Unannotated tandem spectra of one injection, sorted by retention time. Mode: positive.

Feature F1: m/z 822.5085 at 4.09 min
strong (>30%): 215.1254 822.5101
medium (5-30%): 216.1314 241.1413 303.1758 349.1127 392.2526 493.3000 691.2757 820.5411

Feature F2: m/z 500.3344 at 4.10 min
strong (>30%): 498.3221 500.3411
medium (5-30%): 126.0923 199.1307 208.7924 435.3377 452.3191 454.3345 467.2038 468.2105

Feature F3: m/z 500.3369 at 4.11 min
strong (>30%): 500.3370
medium (5-30%): 199.1353 261.1682 331.1761 343.1165 463.2638 467.2022 497.7787 498.2664 498.3237

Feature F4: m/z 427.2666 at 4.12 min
strong (>30%): 425.1815 425.2210 427.2670
medium (5-30%): 283.1818 291.1947 300.1847 301.1537 368.1795 411.2726 425.3175

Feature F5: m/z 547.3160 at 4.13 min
strong (>30%): 299.1758 547.3105
medium (5-30%): 102.0693 133.0847 140.0703 154.0175 188.1055 199.1276 235.8145 545.3655

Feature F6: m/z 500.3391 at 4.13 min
strong (>30%): 467.2080 498.3195 500.3351
medium (5-30%): 111.1214 175.1586 199.1408 412.1230 431.1712 455.3410 475.1603

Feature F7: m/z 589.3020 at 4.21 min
strong (>30%): 464.2187 466.2319 589.3038
medium (5-30%): 299.1404 333.1836 346.1917 348.2076 421.2383 465.2281 467.2332

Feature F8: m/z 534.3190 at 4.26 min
strong (>30%): 534.3220
medium (5-30%): 82.0400 133.0855 198.1283 210.1293 224.1416 339.2621 488.3193 531.3247 532.3025

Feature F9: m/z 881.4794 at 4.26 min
strong (>30%): 508.2434 633.3296 634.3295 881.4863
medium (5-30%): 225.1423 343.1700 509.2484 631.3071 760.4137 879.5001

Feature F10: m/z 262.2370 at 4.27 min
strong (>30%): 262.2385
medium (5-30%): 198.0742 208.1142 214.2147 215.2206 222.1118 235.1065 238.1177 240.0839 253.1204

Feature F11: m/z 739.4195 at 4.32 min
strong (>30%): 381.2013
medium (5-30%): 293.0689 349.7268 359.2273 360.2234 379.1740 382.2104 383.2241 591.3358 737.4263

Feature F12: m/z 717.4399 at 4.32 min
strong (>30%): 341.2088 359.2218
medium (5-30%): 190.1243 246.2498 267.1722 296.2094 313.2162 342.2051 360.2271 651.8107

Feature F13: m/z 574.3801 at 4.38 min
strong (>30%): 143.1054 574.3874
medium (5-30%): 133.0795 144.1089 209.0949 237.8009 557.3371 565.2645 571.2861 572.4220

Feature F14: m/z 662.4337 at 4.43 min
strong (>30%): 143.1063 662.4362
medium (5-30%): 89.0609 133.0849 144.1084 177.1105 322.8455 478.3080 495.8432 645.3945

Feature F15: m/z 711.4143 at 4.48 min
strong (>30%): 711.4168
medium (5-30%): 85.0286 144.1078 171.1368 230.1563 277.0699 381.1823 387.1761 401.2822 708.9022

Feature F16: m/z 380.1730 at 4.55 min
strong (>30%): 344.2578 361.2855 362.2836
medium (5-30%): 99.0796 147.0765 290.2116 303.1597 307.0438 322.1735 349.2033

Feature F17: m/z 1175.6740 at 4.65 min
strong (>30%): 407.2189 791.4472
medium (5-30%): 385.2374 408.2213 409.2307 792.4535 793.4615 794.4658
weak (<5%): 386.2421 387.2528

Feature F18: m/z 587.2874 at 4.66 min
strong (>30%): 299.1378 587.2892
medium (5-30%): 211.1226 255.1512 300.1458 301.1545 332.1842 367.2246 467.2439 585.2666

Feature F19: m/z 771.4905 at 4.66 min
strong (>30%): 367.2259 385.2371
medium (5-30%): 121.0630 147.0800 173.0945 349.2159 368.2318 369.2448 386.2375 387.2508

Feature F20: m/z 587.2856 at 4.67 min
strong (>30%): 299.1401 587.2891
medium (5-30%): 124.0860 281.1285 300.1405 301.1674 395.4598 466.2291 528.2696 585.2653

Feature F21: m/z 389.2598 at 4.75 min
strong (>30%): 323.2363 369.2415 387.2523
medium (5-30%): 97.0642 109.0634 147.0794 324.2406 351.2311 352.2341 370.2458

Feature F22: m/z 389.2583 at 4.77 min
strong (>30%): 323.2365 369.2420 370.2455 387.2523
medium (5-30%): 97.0638 109.0635 145.1005 324.2404 333.2206 351.2315

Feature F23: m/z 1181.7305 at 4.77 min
strong (>30%): 409.2344
medium (5-30%): 369.2424 387.2514 410.2378 602.3612 602.8597 795.4805 796.4819
weak (<5%): 388.2545 811.4436

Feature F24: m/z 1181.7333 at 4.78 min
strong (>30%): 409.2342
medium (5-30%): 369.2392 387.2525 410.2373 602.3613 795.4857 796.4869
weak (<5%): 388.2545 389.2650 602.8615

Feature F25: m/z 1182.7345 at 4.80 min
strong (>30%): 409.2353
medium (5-30%): 387.2529 410.2380 411.2404 602.3578 795.4832 796.4840
weak (<5%): 369.2462 389.2697 797.4838

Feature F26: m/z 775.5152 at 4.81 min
strong (>30%): 369.2417 387.2529
medium (5-30%): 323.2359 351.2311 370.2456 388.2562 389.2668 390.2715
weak (<5%): 324.2388

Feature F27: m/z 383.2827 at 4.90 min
strong (>30%): 171.1368
medium (5-30%): 172.1406 365.2523

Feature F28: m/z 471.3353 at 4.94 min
strong (>30%): 171.1376
medium (5-30%): 172.1407 453.3069
weak (<5%): 133.0844 454.3063 471.3347

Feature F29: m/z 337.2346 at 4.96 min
strong (>30%): 337.2336
medium (5-30%): 151.0407 153.0522 171.1378 191.1801 335.2926
weak (<5%): 95.0858 180.1411 272.0949 299.1577

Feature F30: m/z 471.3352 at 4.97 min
strong (>30%): 171.1374
medium (5-30%): 172.1406 453.3047 454.3144
weak (<5%): 133.0866 471.3349

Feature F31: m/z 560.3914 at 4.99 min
strong (>30%): 171.1374 558.3845
medium (5-30%): 172.1403 541.3593
weak (<5%): 89.0581 133.0845 542.3605

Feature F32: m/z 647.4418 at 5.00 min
strong (>30%): 171.1372
medium (5-30%): 89.0591 133.0849 172.1409 629.4095 647.4430
weak (<5%): 630.4194

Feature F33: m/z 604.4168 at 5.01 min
strong (>30%): 171.1373 602.4116
medium (5-30%): 133.0854 172.1408 585.3853
weak (<5%): 89.0589 177.1127 586.3868 604.4138

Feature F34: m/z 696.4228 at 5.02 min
strong (>30%): 696.4230
weak (<5%): 171.1341 551.3051 693.4634

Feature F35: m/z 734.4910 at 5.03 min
strong (>30%): 171.1373 734.4917
medium (5-30%): 89.0585 133.0837 172.1405 177.1101 717.4695
weak (<5%): 718.4711

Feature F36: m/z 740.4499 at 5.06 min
strong (>30%): 740.4487
weak (<5%): 171.1385 172.1398 595.3344

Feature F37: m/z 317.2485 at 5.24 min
strong (>30%): 109.0638 317.2502
medium (5-30%): 97.0646 111.0844 123.1216 163.1383 280.2390 298.2413 304.1783 305.2176

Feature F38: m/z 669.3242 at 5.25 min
strong (>30%): 357.1485
medium (5-30%): 131.0676 227.1883 313.2799 343.1266 357.1020 358.1470 375.1641 622.0295 633.3406

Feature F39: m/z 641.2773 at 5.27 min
strong (>30%): 639.2913 641.2784
medium (5-30%): 199.1519 220.1132 318.1767 323.2528 343.1277 521.2394 581.2590 638.2638

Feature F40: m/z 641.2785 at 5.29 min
strong (>30%): 199.1492 639.3023 641.2766
medium (5-30%): 224.1287 259.1682 382.0606 401.1917 579.2676 581.2626 582.2571

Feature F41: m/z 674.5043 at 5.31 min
strong (>30%): 117.0912 233.1772 657.4778 674.5080
medium (5-30%): 159.1422 315.0598 335.1640 349.1531 357.1482 671.3988

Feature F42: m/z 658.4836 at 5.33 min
strong (>30%): 117.0904 175.1335 233.1759
medium (5-30%): 89.0578 185.1532 349.2542 350.2795 407.2986 655.3162 656.3853

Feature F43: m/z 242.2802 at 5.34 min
strong (>30%): 242.2833
medium (5-30%): 123.1129 184.0990
weak (<5%): 95.0803 99.0747 113.1303 138.1317

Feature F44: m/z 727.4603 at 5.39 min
strong (>30%): 415.2850 416.2878
medium (5-30%): 323.2536 339.2725 358.2786 413.2630 417.2840 433.2924 667.2991 725.3204

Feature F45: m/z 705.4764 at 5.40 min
strong (>30%): 357.2797 358.2797
medium (5-30%): 117.0681 135.1162 215.1760 339.2682 355.2591 357.1459 373.2867 415.2853

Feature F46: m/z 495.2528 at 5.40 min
strong (>30%): 175.1471 435.2359 495.2577
medium (5-30%): 176.1502 221.1379 231.1654 235.1741 257.1928 375.2151 377.1970

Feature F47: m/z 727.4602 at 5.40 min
strong (>30%): 415.2830
medium (5-30%): 269.2144 285.1921 323.2607 413.2647 414.2653 416.2877 417.2876 433.2959 725.3445

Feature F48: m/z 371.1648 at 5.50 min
strong (>30%): 371.1629
medium (5-30%): 121.0656 124.0869 180.0636 222.0717 240.9947 309.9922 346.2236 364.1320 369.2605

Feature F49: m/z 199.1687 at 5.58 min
strong (>30%): 199.1699
medium (5-30%): 102.0880 176.9766
weak (<5%): 128.0976 134.0453

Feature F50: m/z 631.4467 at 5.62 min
strong (>30%): 199.1687
medium (5-30%): 133.0849 200.1716 613.4169 631.4458
weak (<5%): 89.0589 614.4221

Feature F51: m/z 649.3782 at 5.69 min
strong (>30%): 649.3795
medium (5-30%): 591.3710 597.9187
weak (<5%): 153.0801 178.1189 255.2022 365.0319 509.3136 645.4256 647.4534

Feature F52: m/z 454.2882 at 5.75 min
strong (>30%): 313.2743
medium (5-30%): 133.0979 135.1234 255.8716 257.2523 314.2756 315.2774 400.1430 452.2292 454.2948

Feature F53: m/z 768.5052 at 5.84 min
strong (>30%): 89.0626 117.0895 173.0216 197.1331 215.1318 385.2255 468.8012 579.2979 648.3146 707.3199

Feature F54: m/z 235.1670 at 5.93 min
strong (>30%): 235.1678
medium (5-30%): 179.0993
weak (<5%): 100.9895 125.0936 180.1056 219.1460

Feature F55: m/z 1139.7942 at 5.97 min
strong (>30%): 395.2558 413.2662 767.5215
medium (5-30%): 373.2753 374.2728 396.2611 414.2719 768.5270 769.5382
weak (<5%): 395.1922

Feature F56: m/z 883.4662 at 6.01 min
strong (>30%): 883.4672
medium (5-30%): 763.5089 781.5226 782.5288 783.5362 803.5699 804.5787 881.4197
weak (<5%): 764.5261 782.4565

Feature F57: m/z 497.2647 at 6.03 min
strong (>30%): 446.2856 497.2687
medium (5-30%): 85.0991 177.1133 333.0144 437.2536 446.7835 494.3201 495.2256 495.2756

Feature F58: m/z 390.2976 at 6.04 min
strong (>30%): 390.3033
medium (5-30%): 119.0841 133.1049 135.1151 195.1413 243.2162 263.2001 312.2309 354.2857 358.3063

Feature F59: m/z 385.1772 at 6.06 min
strong (>30%): 385.1801
medium (5-30%): 84.0807 121.1028 130.0847 133.0624 171.1311 229.1714 240.2775 282.2701 342.1721

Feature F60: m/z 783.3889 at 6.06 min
strong (>30%): 781.3898 783.3820
medium (5-30%): 171.1338 185.1318 541.3262 663.3723 721.3717 732.4628 779.4819 781.4769

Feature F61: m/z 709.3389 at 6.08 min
strong (>30%): 649.3229 709.3428
medium (5-30%): 133.0880 177.1112 307.2653 529.2754 633.4481 650.3330 707.4158 707.4526

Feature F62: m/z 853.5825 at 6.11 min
strong (>30%): 853.5894
medium (5-30%): 225.1637 313.2242 838.6110 849.5453 849.6663
weak (<5%): 135.1138 335.2743 385.1848 794.3293

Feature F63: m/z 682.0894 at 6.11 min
strong (>30%): 89.0580 133.0833 177.1117 221.1378 680.1125 680.4373 682.0846
medium (5-30%): 121.0655 674.7612 679.4258

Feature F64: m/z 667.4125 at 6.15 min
strong (>30%): 89.0588 133.0851 177.1119 665.4263 665.7509 667.4111
medium (5-30%): 144.0759 247.1999 291.2338 660.0850

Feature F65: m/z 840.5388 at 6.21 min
strong (>30%): 840.5393
medium (5-30%): 837.5004 838.0114
weak (<5%): 133.0872 227.1995 228.2041 639.3582 836.5763 838.5069 839.0096

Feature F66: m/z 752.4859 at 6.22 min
strong (>30%): 752.4863
medium (5-30%): 749.4527 749.9540
weak (<5%): 133.0847 227.1995 228.2036 551.3030 750.4532

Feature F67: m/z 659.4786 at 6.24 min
strong (>30%): 227.2000
medium (5-30%): 89.0588 133.0847 228.2034 641.4477 659.4774

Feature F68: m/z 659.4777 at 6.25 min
strong (>30%): 227.2000
medium (5-30%): 89.0588 133.0844 228.2036 641.4473 642.4501 659.4776
weak (<5%): 177.1116

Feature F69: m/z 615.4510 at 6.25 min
strong (>30%): 227.2001
medium (5-30%): 228.2030 597.4211 615.4520
weak (<5%): 89.0589 133.0845 598.4238

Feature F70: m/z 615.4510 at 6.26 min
strong (>30%): 227.2001
medium (5-30%): 133.0850 228.2038 597.4210 598.4243 615.4520
weak (<5%): 89.0591 177.1109

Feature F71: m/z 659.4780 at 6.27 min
strong (>30%): 227.2000
medium (5-30%): 89.0593 133.0854 228.2033 641.4468 659.4775
weak (<5%): 642.4517

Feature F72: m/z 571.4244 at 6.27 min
strong (>30%): 227.2001
medium (5-30%): 228.2035 553.3945 554.3986 571.4261
weak (<5%): 89.0585 133.0850

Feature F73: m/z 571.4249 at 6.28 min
strong (>30%): 227.2000
medium (5-30%): 228.2033 553.3958 554.3992 571.4246
weak (<5%): 89.0587 133.0851

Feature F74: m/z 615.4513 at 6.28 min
strong (>30%): 227.2001
medium (5-30%): 133.0846 228.2034 597.4225 598.4255 615.4526
weak (<5%): 89.0590

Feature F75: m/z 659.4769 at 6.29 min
strong (>30%): 227.2000
medium (5-30%): 89.0587 133.0849 228.2030 641.4464 659.4777
weak (<5%): 642.4507

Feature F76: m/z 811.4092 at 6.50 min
strong (>30%): 811.4109
medium (5-30%): 309.2561 511.3063 631.3215 691.3665 749.3995 751.3876 752.3796 809.4335 809.5301

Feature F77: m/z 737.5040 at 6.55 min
strong (>30%): 735.3912 737.5043
medium (5-30%): 133.0846 303.2261 325.2718 557.3040 615.4418 677.3542 735.4532
weak (<5%): 617.3282

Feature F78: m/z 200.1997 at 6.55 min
strong (>30%): 200.2018
medium (5-30%): 128.9493 133.9753 182.1911

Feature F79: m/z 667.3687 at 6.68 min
strong (>30%): 667.3700
medium (5-30%): 308.2707 325.2780 427.2802 487.3000 547.3226 607.3513 608.3529 664.4158 665.4011

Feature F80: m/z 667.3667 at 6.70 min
strong (>30%): 325.2768 607.3484 665.3833 667.3666
medium (5-30%): 307.2660 367.2677 427.2815 547.3240 605.3585 608.3545

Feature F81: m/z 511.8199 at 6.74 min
strong (>30%): 227.1990 255.2296 256.2354 511.8170
medium (5-30%): 89.0584 133.0826 177.1114 228.1992 491.3713 509.4079

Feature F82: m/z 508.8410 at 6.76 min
strong (>30%): 227.2003 255.2323
medium (5-30%): 89.0589 133.0853 256.2351 500.3366 500.8309 501.3371 507.2953 508.8427

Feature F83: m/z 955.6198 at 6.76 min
strong (>30%): 955.6207
medium (5-30%): 255.2303 256.2336 951.6763
weak (<5%): 133.0834 243.2116 952.6641 952.7698 953.4429 953.5003

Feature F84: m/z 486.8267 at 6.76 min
strong (>30%): 255.2313
medium (5-30%): 133.0845 163.1491 177.1097 211.2048 233.2274 256.2351 257.2378 485.2750 485.3039

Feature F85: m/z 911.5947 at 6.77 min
strong (>30%): 911.5942
medium (5-30%): 255.2315 256.2347 907.6445 909.4496
weak (<5%): 133.0859 683.3895 907.5582 908.5521 908.6505

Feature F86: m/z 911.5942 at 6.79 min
strong (>30%): 911.5942
medium (5-30%): 255.2315 256.2346 907.6418
weak (<5%): 89.0615 133.0869 257.2370 908.6455 909.4565 909.6414

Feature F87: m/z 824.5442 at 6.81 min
strong (>30%): 824.5449
weak (<5%): 255.2309 256.2342 595.3329 820.5898 821.5970

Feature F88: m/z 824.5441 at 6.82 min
strong (>30%): 824.5447
weak (<5%): 255.2319 256.2347 595.3292 820.5936 821.6013

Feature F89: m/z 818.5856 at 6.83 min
strong (>30%): 255.2313 818.5859
medium (5-30%): 89.0589 133.0853 256.2342 801.5596
weak (<5%): 177.1110

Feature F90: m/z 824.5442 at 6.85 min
strong (>30%): 824.5442
weak (<5%): 133.0833 255.2334 256.2329 257.2390 595.3300 820.5844

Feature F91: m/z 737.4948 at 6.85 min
strong (>30%): 735.4879
medium (5-30%): 737.4952

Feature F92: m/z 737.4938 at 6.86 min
strong (>30%): 735.4883
medium (5-30%): 737.4940

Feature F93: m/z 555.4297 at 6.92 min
strong (>30%): 255.2313
medium (5-30%): 256.2350 537.3997 555.4290
weak (<5%): 538.4025

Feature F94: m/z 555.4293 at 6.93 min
strong (>30%): 255.2312
medium (5-30%): 256.2346 537.4008 538.4022 555.4294
weak (<5%): 133.0859

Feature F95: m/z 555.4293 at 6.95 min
strong (>30%): 255.2311
medium (5-30%): 256.2343 537.3981 555.4272
weak (<5%): 89.0586 133.0849 538.4012

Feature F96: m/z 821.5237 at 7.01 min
strong (>30%): 821.5267
medium (5-30%): 171.1340 172.1423 817.5720
weak (<5%): 637.4012 677.4204 817.5188 818.5870 819.4937 819.5711

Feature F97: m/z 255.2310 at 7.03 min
strong (>30%): 255.2327
weak (<5%): 83.0815 95.0850 102.0971 111.0858 116.1078 130.1223 144.1394 178.9549 200.2011

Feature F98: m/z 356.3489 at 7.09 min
strong (>30%): 332.3042 338.3431
medium (5-30%): 77.0086 149.1267 153.1333 295.2795 321.3160 331.3020 338.2801 339.3493

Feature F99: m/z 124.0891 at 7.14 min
strong (>30%): 124.0866
medium (5-30%): 83.0595 119.9515
weak (<5%): 114.9620

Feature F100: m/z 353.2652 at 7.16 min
strong (>30%): 331.3027 353.2693
medium (5-30%): 90.0522 95.0142 147.0830 295.2813 310.3119 313.2871 349.3034 351.2494

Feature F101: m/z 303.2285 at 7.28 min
strong (>30%): 303.2305
medium (5-30%): 221.1534 280.9869 301.1457

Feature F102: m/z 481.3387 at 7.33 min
strong (>30%): 133.0849 283.2621 284.2655 479.3325
medium (5-30%): 80.0580 89.0605 117.0912 177.1070 283.1693 479.3910

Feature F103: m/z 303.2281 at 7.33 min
strong (>30%): 303.2310
medium (5-30%): 247.1268 261.2326 301.1642

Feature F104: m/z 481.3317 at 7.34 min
strong (>30%): 283.2633
medium (5-30%): 89.0594 133.0872 177.1114 239.2387 284.2677 479.3365
weak (<5%): 87.0460

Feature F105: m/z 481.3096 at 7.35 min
strong (>30%): 283.2614 481.3071
medium (5-30%): 89.0575 133.0846 177.1119 284.2701
weak (<5%): 123.1131 171.1409 221.1391 239.2305

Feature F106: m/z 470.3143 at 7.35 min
strong (>30%): 283.2631
medium (5-30%): 85.1003 95.0829 109.0990 166.0895 182.1149 239.2356 284.2659 352.2189
weak (<5%): 419.2375

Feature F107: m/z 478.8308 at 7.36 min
strong (>30%): 283.2621
medium (5-30%): 89.0579 133.0846 177.1120 284.2662
weak (<5%): 80.0534 171.1382 239.2309 283.2177

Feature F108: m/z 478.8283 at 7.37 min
strong (>30%): 283.2625
medium (5-30%): 87.0432 89.0577 102.0676 133.0849 177.1122 239.2313 284.2672 470.3212
weak (<5%): 351.7032

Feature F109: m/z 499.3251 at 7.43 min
strong (>30%): 499.3251
medium (5-30%): 261.2556 283.2624 497.3450
weak (<5%): 91.0461 95.0817 439.2684 492.3439 496.3114 496.8132

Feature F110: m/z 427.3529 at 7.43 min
strong (>30%): 165.0915 283.2563
medium (5-30%): 83.0862 95.0614 109.0981 111.1181 205.1242 263.0774 265.9839 319.3470

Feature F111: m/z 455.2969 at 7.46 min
strong (>30%): 455.2959
medium (5-30%): 133.1041 161.0936 197.9505 203.1783 245.0426 335.2254 363.3173 396.7253 441.3153

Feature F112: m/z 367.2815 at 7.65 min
strong (>30%): 367.2819
medium (5-30%): 95.0816 127.1467 131.0865 135.1082 161.1310 250.1768 257.1937 273.8985 277.2150

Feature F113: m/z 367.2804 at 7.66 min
strong (>30%): 367.2834
medium (5-30%): 147.1157 161.1351 365.2332 365.2847
weak (<5%): 97.1035 135.1188 233.2238 261.2534 313.2956

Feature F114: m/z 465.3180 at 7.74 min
strong (>30%): 465.3135
medium (5-30%): 85.1059 210.1215 225.0105 276.2169 333.1738 403.2955 405.2958 426.2239 448.3521

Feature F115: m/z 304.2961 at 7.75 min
strong (>30%): 304.2994
medium (5-30%): 80.0477 302.3015
weak (<5%): 149.1364 294.9038

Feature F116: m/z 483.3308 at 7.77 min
strong (>30%): 481.3501
medium (5-30%): 483.3291
weak (<5%): 231.0846 258.0688

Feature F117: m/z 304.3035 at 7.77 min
strong (>30%): 304.3015
weak (<5%): 80.0488 177.1635 195.1226 203.0247 288.8927 302.2822

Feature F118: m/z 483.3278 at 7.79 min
strong (>30%): 481.3509 483.3316
medium (5-30%): 151.1457 211.1638 221.8974 373.0011 444.7249 480.3104 480.5565 481.2808

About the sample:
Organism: Homo sapiens
Acquired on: maXis
Study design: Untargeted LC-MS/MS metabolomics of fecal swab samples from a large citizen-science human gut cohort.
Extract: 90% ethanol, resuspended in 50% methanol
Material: feces
Clinical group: healthy
Study: AmericanGut3K dataset
